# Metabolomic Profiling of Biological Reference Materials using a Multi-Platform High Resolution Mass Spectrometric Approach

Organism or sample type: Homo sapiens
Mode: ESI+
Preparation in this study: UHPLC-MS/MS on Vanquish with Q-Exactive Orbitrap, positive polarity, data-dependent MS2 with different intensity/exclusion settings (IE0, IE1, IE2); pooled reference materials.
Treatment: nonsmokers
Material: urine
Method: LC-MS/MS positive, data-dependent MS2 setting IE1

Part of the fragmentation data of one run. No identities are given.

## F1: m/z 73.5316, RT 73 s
53.0389 3.7
55.0545 100.0
56.0579 6.7
59.5214 6.5
61.0107 2.1
68.5265 4.3
71.0291 3.1

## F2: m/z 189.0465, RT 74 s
55.0545 4.1
84.9597 5.4
97.0075 4.6
106.9919 18.0
118.0457 2.1
119.0302 6.1
125.0026 51.6
129.0142 7.8
134.9870 15.1
137.0408 7.5
147.0250 100.0
152.9974 38.4
161.0519 24.5
165.0357 33.4
171.0813 2.7
178.9337 5.4
179.0624 16.5
189.0482 2.6

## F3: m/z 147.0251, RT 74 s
55.9349 2.3
68.9824 1.9
86.9925 10.6
87.9935 2.0
97.0076 4.6
101.0195 7.2
101.0254 5.9
105.0032 39.4
106.0038 6.7
111.0099 2.7
119.0299 83.1
123.0137 11.6
123.9645 2.0
124.0147 6.7
128.9505 10.8
129.0208 29.7
137.0405 72.9
147.0245 100.0

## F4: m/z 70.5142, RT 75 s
50.5160 3.7
56.9651 100.0
58.5048 3.3
58.9980 18.6
59.5213 81.7
62.0238 2.2
67.5100 24.4
68.5264 40.6

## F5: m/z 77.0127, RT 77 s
56.0022 4.2
56.9651 100.0
58.9981 15.6
61.0399 15.4
65.0073 2.4
67.5099 2.4
68.0076 9.2
74.9753 2.9
77.0128 61.4

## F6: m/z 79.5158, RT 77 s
56.9651 100.0
58.5047 4.1
59.5213 2.8
60.9867 4.8
67.5101 14.6
71.0290 3.9
76.5152 22.3
77.0126 2.9

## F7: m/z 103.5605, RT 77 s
56.9651 31.4
58.0654 2.6
60.9867 2.8
71.9519 8.3
78.9970 6.9
84.9596 100.0
85.9630 3.2
97.0076 48.6
99.0032 4.6

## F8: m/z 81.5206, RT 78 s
53.0390 4.8
56.9651 8.3
58.9981 100.0
60.9580 5.8
60.9866 3.6
72.0280 2.8
77.0083 58.5
78.9971 7.1
79.0542 16.6

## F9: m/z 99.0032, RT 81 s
56.9650 9.2
57.9351 4.1
60.9867 4.8
69.0335 2.2
71.0492 3.1
78.9970 12.8
80.9926 2.1
81.0699 3.9
97.0076 100.0
99.0032 69.0

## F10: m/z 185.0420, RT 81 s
92.0786 7.6
185.0420 100.0

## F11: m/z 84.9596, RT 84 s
56.9651 100.0
71.9519 25.5
84.9597 68.8

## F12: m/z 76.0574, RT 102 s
58.0654 100.0
59.0732 97.0

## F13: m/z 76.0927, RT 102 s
58.0654 100.0
59.0732 97.4

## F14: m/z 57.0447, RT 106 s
53.0025 3.3
57.0450 100.0

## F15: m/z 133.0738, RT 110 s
88.0585 2.9
90.0549 52.1
91.0581 100.0
115.0696 2.9

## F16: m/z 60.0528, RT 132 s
60.0446 46.9
60.0527 44.4
60.0810 100.0

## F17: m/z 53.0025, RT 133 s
51.0233 0.6
53.0025 100.0

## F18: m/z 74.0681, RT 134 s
54.0423 3.9
55.9345 2.9
56.0498 29.8
56.0579 100.0
57.0337 10.4
57.0451 10.6
62.0103 2.5
74.0680 28.4

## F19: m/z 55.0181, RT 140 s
51.0232 5.5
53.0026 42.3
53.0389 100.0
55.0182 48.0

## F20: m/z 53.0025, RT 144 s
51.0233 0.6
53.0026 100.0

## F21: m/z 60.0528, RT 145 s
60.0447 42.0
60.0528 65.3
60.0810 100.0

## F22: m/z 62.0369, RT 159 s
62.0369 65.9
62.0432 100.0
62.0602 19.2

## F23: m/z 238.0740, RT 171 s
71.0492 11.2
97.0282 12.8
99.0441 22.6
103.0211 56.1
120.0113 65.9
131.0163 16.5
142.0502 25.1
148.0062 26.0
149.0267 54.4
174.0582 85.0
175.0419 16.9
192.0672 11.6
202.0160 10.1
202.0530 100.0
203.0375 48.5
220.0632 52.1
221.0474 44.4
238.0717 52.8

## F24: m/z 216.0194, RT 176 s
72.9374 3.4
82.0651 4.5
84.0444 3.8
88.9398 3.4
125.0709 5.8
126.0747 8.9
128.0706 10.4
152.0166 3.7
152.0708 8.6
153.0784 12.8
170.0822 4.0
170.1179 6.3
171.8703 3.4
173.1013 4.8
178.0644 3.5
198.1127 7.2
216.0192 100.0

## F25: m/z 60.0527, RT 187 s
60.0446 71.7
60.0527 64.4
60.0810 100.0

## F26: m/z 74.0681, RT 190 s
54.0423 4.0
55.9347 2.1
56.0498 16.0
56.0579 100.0
57.0337 7.8
57.0450 4.5
62.0102 2.1
74.0681 28.1

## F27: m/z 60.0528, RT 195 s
59.0685 0.8
60.0446 69.4
60.0527 61.1
60.0810 100.0

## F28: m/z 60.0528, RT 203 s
54.0060 1.0
60.0528 100.0

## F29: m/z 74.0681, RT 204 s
54.0423 3.3
56.0498 100.0
56.0579 71.5
57.0338 35.3
74.0680 17.8

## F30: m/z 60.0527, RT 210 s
54.0059 1.3
60.0527 100.0
